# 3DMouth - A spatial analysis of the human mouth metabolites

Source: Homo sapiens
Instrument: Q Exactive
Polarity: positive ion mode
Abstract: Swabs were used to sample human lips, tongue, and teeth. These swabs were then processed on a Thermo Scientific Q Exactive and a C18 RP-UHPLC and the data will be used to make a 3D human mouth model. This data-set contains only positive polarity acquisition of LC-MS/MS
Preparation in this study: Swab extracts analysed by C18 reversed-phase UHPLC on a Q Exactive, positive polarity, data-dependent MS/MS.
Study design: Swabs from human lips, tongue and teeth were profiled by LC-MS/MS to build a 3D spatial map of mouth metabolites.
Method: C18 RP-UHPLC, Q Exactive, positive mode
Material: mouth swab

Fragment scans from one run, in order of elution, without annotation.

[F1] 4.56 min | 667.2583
weak [0-10%]: m/z 519.207, 501.195, 493.225, 435.175, 433.215, 389.181, 345.160, 325.144, 281.114, 263.106, 261.133, 237.091, 127.076, 111.044, 107.072, 103.076, 89.060, 83.051
medium [10-30%]: m/z 219.076, 217.107, 173.081, 155.070
very strong [70-100%]: m/z 667.258

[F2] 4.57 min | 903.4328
weak [0-10%]: m/z 650.322, 581.284, 434.221, 389.180, 366.179, 347.165, 303.135, 261.134, 260.116, 255.138, 231.116, 219.079, 218.114, 213.105, 175.089, 175.053, 129.056, 128.072, 83.050
medium [10-30%]: m/z 649.306, 433.207, 365.171, 193.097, 156.074, 149.071, 111.044
strong [30-70%]: m/z 259.107, 217.107, 173.081
very strong [70-100%]: m/z 155.070

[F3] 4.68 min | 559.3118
weak [0-10%]: m/z 442.216, 441.213, 360.138, 315.145, 168.085, 155.070, 83.086
medium [10-30%]: m/z 149.071, 123.092
strong [30-70%]: m/z 359.135
very strong [70-100%]: m/z 167.081

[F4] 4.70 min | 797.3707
weak [0-10%]: m/z 753.343, 691.307, 519.233, 475.208, 434.210, 433.207, 389.180, 365.170, 347.159, 285.123, 261.134, 260.111, 241.097, 218.110, 215.118, 213.102, 175.087, 175.050, 174.084, 149.071, 129.055, 127.075, 83.050
medium [10-30%]: m/z 797.369, 303.133, 231.112, 217.107, 193.097, 156.074, 111.044
strong [30-70%]: m/z 259.107, 173.081
very strong [70-100%]: m/z 155.070

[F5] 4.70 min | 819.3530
weak [0-10%]: m/z 775.374, 433.215, 389.186, 219.077, 217.107, 173.083, 156.075, 149.073, 111.046
medium [10-30%]: m/z 155.072
very strong [70-100%]: m/z 819.352

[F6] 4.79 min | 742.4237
weak [0-10%]: m/z 742.421, 725.410, 505.275, 417.210, 389.188, 373.184, 365.172, 345.153, 259.112, 251.084, 219.080, 218.114, 201.115, 199.100, 193.097, 177.115, 174.085, 156.074, 149.071, 147.067, 137.061, 103.077, 99.045, 83.050
medium [10-30%]: m/z 461.238, 433.207, 261.133, 227.128, 133.086, 129.055, 111.044, 101.060, 89.060
strong [30-70%]: m/z 217.107
very strong [70-100%]: m/z 173.081, 155.070

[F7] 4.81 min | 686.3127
weak [0-10%]: m/z 651.275, 477.233, 436.178, 434.209, 391.147, 390.184, 325.139, 263.102, 262.137, 237.087, 220.079, 218.110, 199.097, 174.084, 156.073, 129.055, 127.075, 107.071, 89.060, 83.050
medium [10-30%]: m/z 670.288, 669.286, 435.175, 433.206, 389.180, 281.113, 261.133, 111.044
strong [30-70%]: m/z 217.107, 173.081
very strong [70-100%]: m/z 219.076, 155.070

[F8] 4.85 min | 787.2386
weak [0-10%]: m/z 577.217, 472.166, 433.215, 361.074, 317.091, 299.085, 291.075, 274.071, 261.138, 255.058, 252.083, 219.076, 181.041, 156.076, 111.046, 101.061, 89.061
medium [10-30%]: m/z 787.234, 471.153, 362.119, 217.107, 173.081, 163.030, 155.070
strong [30-70%]: m/z 273.064
very strong [70-100%]: m/z 361.117, 251.080

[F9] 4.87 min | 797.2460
weak [0-10%]: m/z 649.305, 577.214, 475.207, 472.159, 389.181, 365.171, 317.090, 285.123, 261.133, 260.111, 252.084, 241.101, 219.076, 215.119, 213.102, 175.051, 163.030, 149.071, 129.055, 85.077, 83.050
medium [10-30%]: m/z 471.154, 433.207, 362.120, 303.134, 273.064, 231.113, 193.097, 173.081, 156.073, 111.044
strong [30-70%]: m/z 259.107, 251.080, 217.107
very strong [70-100%]: m/z 361.117, 155.070

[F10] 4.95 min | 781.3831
weak [0-10%]: m/z 433.206, 389.180, 261.133, 218.110, 199.096, 174.084, 156.073, 137.060, 133.086, 129.055, 127.075, 89.060, 83.050
medium [10-30%]: m/z 217.107, 111.044
strong [30-70%]: m/z 173.081
very strong [70-100%]: m/z 155.070

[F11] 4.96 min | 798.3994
weak [0-10%]: m/z 782.388, 649.306, 605.280, 476.208, 433.207, 389.180, 303.134, 261.133, 260.111, 231.113, 218.110, 199.096, 193.097, 174.084, 137.060, 129.055, 127.075, 89.060, 83.050
medium [10-30%]: m/z 781.384, 259.107, 217.107, 156.073, 111.044
strong [30-70%]: m/z 173.081
very strong [70-100%]: m/z 155.070

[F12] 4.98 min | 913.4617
weak [0-10%]: m/z 433.206, 389.180, 261.133, 218.110, 199.096, 174.084, 156.073, 137.060, 133.086, 129.055, 127.075, 83.050
medium [10-30%]: m/z 217.107, 111.044, 89.060
strong [30-70%]: m/z 173.081
very strong [70-100%]: m/z 155.070

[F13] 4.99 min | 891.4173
weak [0-10%]: m/z 155.070
very strong [70-100%]: m/z 891.418

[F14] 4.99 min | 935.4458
weak [0-10%]: m/z 155.070
very strong [70-100%]: m/z 935.445

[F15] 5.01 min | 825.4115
weak [0-10%]: m/z 649.306, 433.206, 389.180, 261.133, 218.110, 199.096, 174.084, 156.073, 137.060, 133.086, 129.055, 127.075, 99.044, 89.060, 83.050
medium [10-30%]: m/z 111.044
strong [30-70%]: m/z 217.107, 173.081
very strong [70-100%]: m/z 155.070

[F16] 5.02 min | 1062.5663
weak [0-10%]: m/z 693.331, 477.232, 433.206, 389.180, 305.159, 218.110, 199.096, 181.086, 156.073, 137.060, 129.055, 127.075, 109.065, 83.050
medium [10-30%]: m/z 261.133, 217.107, 133.086, 111.044, 89.060
strong [30-70%]: m/z 173.081
very strong [70-100%]: m/z 155.070

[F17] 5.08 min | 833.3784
weak [0-10%]: m/z 389.180, 261.133, 218.110, 199.096, 175.075, 174.084, 156.073, 147.065, 127.075, 123.080, 101.060, 83.050
medium [10-30%]: m/z 433.206, 229.107, 129.055
strong [30-70%]: m/z 833.377, 217.107, 173.081, 111.044
very strong [70-100%]: m/z 155.070

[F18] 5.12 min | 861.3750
weak [0-10%]: m/z 861.375, 581.271, 435.174, 366.173, 347.160, 323.113, 321.144, 303.133, 281.113, 277.155, 261.133, 260.111, 255.134, 241.097, 231.112, 220.079, 218.110, 215.118, 175.087, 175.050, 167.081, 156.073, 129.055, 107.070, 89.060, 83.050
medium [10-30%]: m/z 433.206, 365.170, 193.097, 173.081, 111.044
strong [30-70%]: m/z 259.107, 219.076, 217.107, 149.071
very strong [70-100%]: m/z 155.070

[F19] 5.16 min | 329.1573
weak [0-10%]: m/z 289.040, 285.136, 273.070, 271.030, 251.083, 236.084, 179.002, 163.030, 145.024, 127.077, 111.044, 98.985, 83.050
medium [10-30%]: m/z 156.073
strong [30-70%]: m/z 113.061
very strong [70-100%]: m/z 155.070

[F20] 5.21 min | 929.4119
weak [0-10%]: m/z 929.412, 649.306, 435.174, 434.210, 389.180, 325.139, 281.113, 263.102, 261.133, 220.079, 218.110, 199.096, 156.073, 129.055, 127.075, 107.070, 89.060, 83.050
medium [10-30%]: m/z 433.206, 173.081, 111.044
strong [30-70%]: m/z 219.076, 217.107
very strong [70-100%]: m/z 155.070

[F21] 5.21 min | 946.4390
weak [0-10%]: m/z 930.415, 929.410, 650.309, 649.306, 435.174, 434.209, 389.180, 325.139, 281.113, 263.102, 261.133, 220.079, 218.110, 199.096, 156.073, 129.055, 127.075, 107.071, 83.050
medium [10-30%]: m/z 433.206, 111.044
strong [30-70%]: m/z 219.076, 217.107, 173.081
very strong [70-100%]: m/z 155.070

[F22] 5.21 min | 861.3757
weak [0-10%]: m/z 581.270, 435.175, 434.210, 389.181, 366.173, 347.160, 303.133, 281.113, 261.133, 260.111, 255.133, 241.097, 231.112, 220.079, 218.110, 215.118, 213.102, 175.050, 156.073, 129.055, 107.070, 89.060, 83.050
medium [10-30%]: m/z 861.376, 433.206, 323.113, 175.087, 111.044
strong [30-70%]: m/z 365.170, 259.107, 219.076, 217.107, 193.097, 173.081, 149.071
very strong [70-100%]: m/z 155.070

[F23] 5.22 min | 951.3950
weak [0-10%]: m/z 908.425, 907.400, 777.369, 759.358, 155.070
very strong [70-100%]: m/z 951.393

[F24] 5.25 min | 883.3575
weak [0-10%]: m/z 839.368, 736.313, 735.312, 717.294, 710.320, 709.318, 561.254, 475.213, 473.204, 433.204, 431.145, 405.168, 389.184, 261.137, 219.080, 217.107, 199.098, 173.081, 149.072, 129.056, 111.044
medium [10-30%]: m/z 155.070
very strong [70-100%]: m/z 883.357

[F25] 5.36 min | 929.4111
weak [0-10%]: m/z 649.306, 435.174, 434.210, 389.180, 325.139, 281.113, 263.102, 261.133, 220.079, 218.110, 199.096, 156.073, 129.055, 127.075, 107.070, 89.060, 83.050
medium [10-30%]: m/z 433.206, 173.081, 111.044
strong [30-70%]: m/z 219.076, 217.107
very strong [70-100%]: m/z 155.070

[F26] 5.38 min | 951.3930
weak [0-10%]: m/z 908.405, 907.402, 777.366, 759.355, 155.070
very strong [70-100%]: m/z 951.393

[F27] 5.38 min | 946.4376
weak [0-10%]: m/z 930.413, 929.411, 651.273, 650.309, 484.182, 477.232, 435.174, 434.209, 389.180, 325.139, 281.113, 263.102, 261.133, 220.079, 218.110, 199.096, 156.073, 129.055, 127.075, 107.071, 89.060, 83.050
medium [10-30%]: m/z 649.306, 433.206, 111.044
strong [30-70%]: m/z 219.076, 217.107, 173.081
very strong [70-100%]: m/z 155.070

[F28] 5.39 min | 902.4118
weak [0-10%]: m/z 886.387, 885.384, 649.305, 605.280, 477.234, 435.175, 434.210, 390.184, 325.139, 281.113, 263.102, 237.087, 220.079, 218.110, 199.096, 156.073, 129.055, 127.075, 107.071, 83.050
medium [10-30%]: m/z 433.206, 389.180, 261.133, 111.044
strong [30-70%]: m/z 219.076, 217.107, 173.081
very strong [70-100%]: m/z 155.070

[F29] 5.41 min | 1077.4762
weak [0-10%]: m/z 1077.477, 649.308, 581.270, 435.175, 391.156, 389.180, 367.139, 366.173, 347.160, 323.113, 303.133, 261.134, 260.110, 255.133, 241.097, 231.112, 218.110, 215.118, 213.102, 175.087, 175.050, 156.073, 129.055, 107.071, 89.060, 83.050
medium [10-30%]: m/z 433.206, 365.170, 193.097, 173.081, 149.071, 111.044
strong [30-70%]: m/z 259.107, 219.076, 217.107
very strong [70-100%]: m/z 155.070

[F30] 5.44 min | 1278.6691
weak [0-10%]: m/z 433.206, 389.180, 261.133, 199.096, 181.086, 156.073, 137.060, 133.086, 129.055, 127.075, 109.065, 83.050
medium [10-30%]: m/z 217.107, 111.044, 89.060
strong [30-70%]: m/z 173.081
very strong [70-100%]: m/z 155.070

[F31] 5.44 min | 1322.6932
weak [0-10%]: m/z 477.231, 433.206, 389.180, 261.133, 199.096, 181.086, 156.073, 137.060, 133.088, 129.055, 127.075, 109.065, 87.045, 83.050
medium [10-30%]: m/z 217.107, 111.044, 89.060
strong [30-70%]: m/z 173.081
very strong [70-100%]: m/z 155.070

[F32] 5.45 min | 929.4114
weak [0-10%]: m/z 929.411, 650.309, 649.306, 435.174, 434.210, 389.180, 325.139, 281.113, 263.102, 261.133, 220.080, 218.110, 199.096, 174.084, 156.073, 129.055, 127.075, 107.070, 89.060, 83.050
medium [10-30%]: m/z 433.206, 173.081, 111.044
strong [30-70%]: m/z 219.076, 217.107
very strong [70-100%]: m/z 155.070

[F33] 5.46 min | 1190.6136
weak [0-10%]: m/z 477.232, 433.206, 389.180, 261.133, 199.096, 181.086, 156.073, 137.060, 133.086, 129.055, 127.075, 109.065, 83.050
medium [10-30%]: m/z 217.107, 111.044, 89.060
strong [30-70%]: m/z 173.081
very strong [70-100%]: m/z 155.070

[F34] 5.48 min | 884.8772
weak [0-10%]: m/z 868.414, 823.385, 453.683, 435.211, 434.209, 433.206, 430.668, 430.166, 361.116, 273.064, 219.112, 218.110, 174.084, 157.075, 129.055, 127.075, 112.048, 83.050
medium [10-30%]: m/z 867.411, 453.182, 251.080, 217.107, 173.081, 156.073, 111.044
strong [30-70%]: m/z 452.681
very strong [70-100%]: m/z 452.180, 155.070

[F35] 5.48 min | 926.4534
weak [0-10%]: m/z 909.431, 433.206, 389.180, 261.133, 218.110, 199.096, 156.073, 129.055, 127.075, 83.050
medium [10-30%]: m/z 866.408, 865.405, 217.107, 173.081, 111.044
very strong [70-100%]: m/z 155.070

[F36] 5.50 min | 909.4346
weak [0-10%]: m/z 909.432, 865.405, 433.206, 389.180, 261.133, 156.073, 129.055, 127.075, 83.050
medium [10-30%]: m/z 217.107, 173.081, 111.044
very strong [70-100%]: m/z 155.070

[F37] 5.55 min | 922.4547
weak [0-10%]: m/z 867.410, 822.398, 433.206, 389.180, 261.136, 218.114, 129.056, 127.077, 103.087, 84.046, 83.050
medium [10-30%]: m/z 866.410, 865.407, 217.107, 173.081, 156.073, 111.044
very strong [70-100%]: m/z 155.070

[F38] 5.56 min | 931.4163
weak [0-10%]: m/z 433.214, 261.137, 219.076, 218.114, 217.107, 173.083, 156.076, 129.056, 111.046, 89.061, 83.050
medium [10-30%]: m/z 155.070
very strong [70-100%]: m/z 931.413

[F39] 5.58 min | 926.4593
weak [0-10%]: m/z 910.433, 909.432, 866.403, 865.404, 649.306, 401.179, 389.180, 261.133, 199.096, 156.073, 129.055, 127.075, 83.050
medium [10-30%]: m/z 433.206, 217.107, 173.081, 111.044
very strong [70-100%]: m/z 155.070

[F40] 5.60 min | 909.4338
weak [0-10%]: m/z 865.407, 649.305, 389.181, 261.133, 199.096, 156.076, 129.055, 127.075, 83.050
medium [10-30%]: m/z 433.206, 217.107, 173.081, 111.044
very strong [70-100%]: m/z 155.070
